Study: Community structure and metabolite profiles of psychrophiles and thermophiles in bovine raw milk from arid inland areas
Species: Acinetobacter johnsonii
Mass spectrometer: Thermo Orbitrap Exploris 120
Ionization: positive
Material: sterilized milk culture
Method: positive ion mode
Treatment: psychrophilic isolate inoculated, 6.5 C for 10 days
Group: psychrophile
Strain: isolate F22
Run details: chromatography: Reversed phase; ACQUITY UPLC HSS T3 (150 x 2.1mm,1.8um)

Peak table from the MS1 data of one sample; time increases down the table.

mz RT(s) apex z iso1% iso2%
234.9620 40 2.4e5 - - -
102.5357 40 2.3e5 - - -
316.9151 40 1.9e5 - - -
280.9939 40 1.9e5 1 19 -
184.0286 40 1.8e5 - - -
230.8906 40 1.8e5 - - -
147.9902 40 1.8e5 - - -
198.9405 40 1.5e5 - - -
116.0022 40 1.4e5 - - -
118.9842 40 1.3e5 - - -
344.8762 40 1.3e5 - - -
171.0061 40 1.2e5 - - -
362.8875 40 1.2e5 - - -
143.0018 40 1.2e5 - - -
259.9376 40 1.1e5 - - -
289.9286 40 9.5e4 - - -
315.9424 40 9.2e4 - - -
231.9715 40 7.4e4 - - -
474.8338 40 6.5e4 - - -
458.8571 40 5.9e4 - - -
124.5004 40 5.6e4 - - -
119.9754 40 5.4e4 - - -
461.8036 40 5.1e4 - - -
291.9285 40 5.1e4 - - -
275.9505 40 4.9e4 - - -
158.4835 40 4.9e4 - - -
226.9124 40 4.8e4 - - -
111.0435 40 4.8e4 - - -
333.8793 40 4.4e4 - - -
150.0272 40 4.2e4 - - -
371.8427 40 4.1e4 - - -
289.8897 40 3.8e4 - - -
179.9911 40 3.5e4 - - -
139.0183 40 3.5e5 - - -
250.9396 40 2.8e5 - - -
292.9262 40 2.7e5 - - -
195.9273 40 2.4e5 - - -
196.9285 40 2.1e5 - - -
293.8991 40 2.0e5 - - -
219.8984 40 1.9e5 - - -
142.9781 40 1.8e5 - - -
392.8164 40 1.6e5 - - -
329.8861 40 1.1e5 - - -
385.9029 40 9.2e4 - - -
251.9305 40 9.1e4 - - -
117.9801 40 8.9e4 - - -
182.9029 40 7.8e4 - - -
123.4839 40 6.1e4 - - -
304.8694 40 5.7e4 - - -
331.8872 40 5.6e4 - - -
328.8873 40 5.5e4 - - -
168.0104 40 5.5e4 - - -
266.9121 40 5.5e4 - - -
349.8563 40 5.5e4 - - -
445.8268 40 5.4e4 - - -
325.8856 40 5.4e4 - - -
302.9363 40 5.3e4 - - -
195.0476 40 4.8e4 - - -
263.9476 40 4.8e4 - - -
137.0072 40 4.7e4 - - -
208.9556 40 4.4e4 - - -
327.8748 40 3.8e4 - - -
184.8858 40 3.8e4 - - -
372.8727 40 3.7e4 - - -
101.0278 40 3.6e4 - - -
247.8934 41 3.8e5 - - -
134.9919 41 2.5e5 - - -
117.4910 41 2.2e5 - - -
279.9254 41 9.9e4 - - -
119.4919 41 9.0e4 - - -
177.0076 41 8.2e4 - - -
119.5282 41 7.2e4 - - -
261.9336 41 6.2e4 - - -
254.9152 41 5.4e4 - - -
269.9104 41 5.2e4 - - -
269.9218 41 4.9e4 - - -
220.9068 41 4.9e4 - - -
360.8499 41 4.9e4 - - -
146.4999 41 4.8e4 - - -
284.9256 41 4.3e4 - - -
202.8962 41 4.3e4 - - -
153.9371 41 4.2e4 - - -
155.9377 41 4.1e4 - - -
108.5178 41 3.7e4 - - -
175.9551 41 3.7e4 - - -
169.9321 41 1.7e5 - - -
116.4911 41 1.5e5 - - -
201.9290 41 1.2e5 - - -
117.9918 41 1.2e5 - - -
327.8855 41 1.0e5 - - -
111.0394 41 1.0e5 - - -
240.9536 41 9.8e4 - - -
195.9688 41 9.1e4 - - -
168.9335 41 7.9e4 - - -
124.0441 41 7.5e4 - - -
105.9829 41 6.2e4 - - -
173.9341 41 6.0e4 - - -
217.9383 41 5.0e4 - - -
313.9072 41 3.7e4 - - -
171.9326 41 2.3e5 - - -
198.9287 41 2.0e5 - - -
127.4965 41 8.8e4 - - -
149.9532 41 8.4e4 - - -
245.2230 41 8.1e4 - - -
167.9322 41 7.6e4 - - -
238.9537 41 5.9e4 - - -
106.4837 41 5.7e4 - - -
187.8983 41 5.3e4 - - -
267.9395 41 5.2e4 - - -
283.9139 41 4.6e4 - - -
170.9338 42 8.5e4 - - -
106.9832 42 6.6e4 - - -
289.2496 42 6.4e4 - - -
126.4963 42 6.4e4 - - -
190.9795 42 4.9e4 - - -
175.9771 42 4.6e4 - - -
158.9712 42 4.3e4 - - -
256.9094 42 4.2e4 - - -
241.9284 42 4.1e4 - - -
118.4912 42 2.6e5 - - -
189.8990 42 5.3e4 - - -
126.9970 42 3.8e4 - - -
116.9916 42 1.1e5 - - -
201.9728 42 4.9e4 - - -
218.9754 42 4.4e4 - - -
146.1656 43 5.9e4 - - -
197.9931 43 3.7e4 - - -
185.1153 43 2.0e5 1 11 -
413.2676 43 1.2e5 1 28 -
350.8940 43 7.1e4 - - -
393.2992 43 6.4e4 - - -
315.8810 43 6.2e4 - - -
418.8812 43 4.3e4 - - -
473.8385 43 4.2e4 - - -
355.8741 43 4.0e4 - - -
220.9352 44 2.5e5 - - -
152.9476 44 1.6e5 - - -
356.9105 44 1.4e5 - - -
424.8980 44 1.4e5 - - -
193.1317 44 7.1e4 - - -
298.8783 44 6.6e4 - - -
312.0828 44 6.1e4 - - -
366.8661 44 5.8e4 - - -
332.0964 44 5.5e4 - - -
261.1317 44 4.3e4 - - -
170.9581 44 4.3e4 - - -
434.8530 44 4.2e4 - - -
250.1786 44 3.6e4 - - -
304.8945 44 3.7e5 1 6 -
253.9104 44 2.8e5 - - -
362.9275 44 2.7e5 - - -
498.9027 44 1.6e5 - - -
566.8904 44 1.2e5 - - -
349.8930 44 1.2e5 - - -
162.9075 44 1.1e5 - - -
440.8705 44 1.0e5 - - -
492.8857 44 8.9e4 - - -
508.8581 44 8.1e4 - - -
359.2416 44 7.7e4 - - -
361.8906 44 7.0e4 - - -
411.8667 44 5.9e4 - - -
560.8734 44 5.9e4 - - -
702.8651 44 5.4e4 - - -
238.9081 44 5.2e4 - - -
628.8609 44 4.4e4 - - -
168.9200 44 3.9e4 - - -
442.8711 44 3.7e4 - - -
770.8529 44 3.6e4 - - -
430.9150 44 2.7e5 1 10 -
225.9157 44 1.6e5 - - -
281.9055 44 1.3e5 - - -
372.8831 44 1.2e5 - - -
242.9262 44 1.0e5 - - -
173.0789 44 8.3e4 - - -
236.9077 44 8.1e4 - - -
634.8777 44 7.8e4 - - -
294.9397 44 6.8e4 - - -
184.8896 44 6.5e4 - - -
246.1109 44 6.1e4 - - -
417.8807 44 6.0e4 - - -
479.8549 44 5.5e4 - - -
489.8105 44 5.1e4 - - -
576.8459 44 5.0e4 - - -
252.8772 44 4.4e4 - - -
389.8860 44 4.1e4 - - -
320.8651 44 3.7e4 - - -
156.0426 44 2.7e5 - - -
128.0685 44 1.7e5 - - -
244.0952 44 4.3e4 - - -
421.8230 44 3.7e4 - - -
374.1068 44 3.6e4 - - -
104.1073 45 1.8e5 - - -
317.1159 45 8.4e4 1 22 -
217.1053 45 5.3e4 - - -
105.0371 45 5.8e4 - - -
134.1180 46 3.4e5 1 7 -
172.0947 46 5.1e4 - - -
150.1129 47 1.1e5 - - -
361.0789 47 4.4e4 - - -
158.9703 47 4.3e4 - - -
